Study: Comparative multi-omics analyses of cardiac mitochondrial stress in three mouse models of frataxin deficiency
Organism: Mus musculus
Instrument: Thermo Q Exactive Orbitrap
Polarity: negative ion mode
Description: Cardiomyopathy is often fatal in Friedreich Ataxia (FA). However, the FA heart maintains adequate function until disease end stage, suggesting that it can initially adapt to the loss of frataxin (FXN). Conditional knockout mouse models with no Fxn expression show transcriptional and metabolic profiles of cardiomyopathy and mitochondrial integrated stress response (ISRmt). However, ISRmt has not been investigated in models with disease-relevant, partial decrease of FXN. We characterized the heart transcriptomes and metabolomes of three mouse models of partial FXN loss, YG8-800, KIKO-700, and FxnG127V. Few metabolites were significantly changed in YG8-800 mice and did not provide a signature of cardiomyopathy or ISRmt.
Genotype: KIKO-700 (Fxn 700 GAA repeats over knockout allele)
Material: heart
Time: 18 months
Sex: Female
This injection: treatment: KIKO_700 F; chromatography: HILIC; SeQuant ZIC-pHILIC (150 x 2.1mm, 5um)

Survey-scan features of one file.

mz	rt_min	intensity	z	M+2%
88.004	0.15	9.6e5	-	-
155.001	0.20	1.7e5	-	-
141.017	0.22	9.5e5	-	-
117.019	0.31	1.7e6	-	-
88.004	0.31	1.0e6	-	-
151.015	0.33	2.5e6	-	-
141.017	0.33	9.8e5	-	-
122.025	0.44	3.2e5	-	-
151.015	0.46	2.2e6	-	-
89.024	0.57	1.4e6	-	-
122.025	0.95	2.6e5	-	-
141.017	1.11	1.1e6	-	-
88.004	1.11	1.0e6	-	-
89.024	1.31	1.3e6	-	-
88.004	1.31	9.6e5	-	-
122.025	1.31	2.7e5	-	-
88.004	1.48	1.0e6	-	-
109.004	1.59	6.3e6	-	-
151.015	1.59	2.5e6	-	-
141.017	1.59	1.3e6	-	-
141.017	1.79	1.3e6	-	-
89.024	1.82	1.3e6	-	-
122.025	1.82	2.5e5	-	-
209.949	1.86	2.4e5	1	16
165.041	1.86	2.2e5	-	-
417.322	1.88	9.5e5	1	4
434.265	1.90	5.0e5	1	4
374.244	1.90	3.4e5	1	-
426.967	1.92	3.9e5	1	-
350.125	1.92	1.6e5	-	-
265.148	1.94	1.4e7	1	5
397.086	1.94	1.6e5	1	-
283.264	1.98	7.3e5	1	2
239.059	1.98	2.5e5	-	-
483.317	1.98	1.9e5	1	-
151.015	2.00	2.5e6	-	-
88.004	2.00	1.0e6	-	-
122.025	2.00	2.6e5	-	-
255.233	2.05	8.0e5	1	-
305.179	2.07	7.1e5	1	4
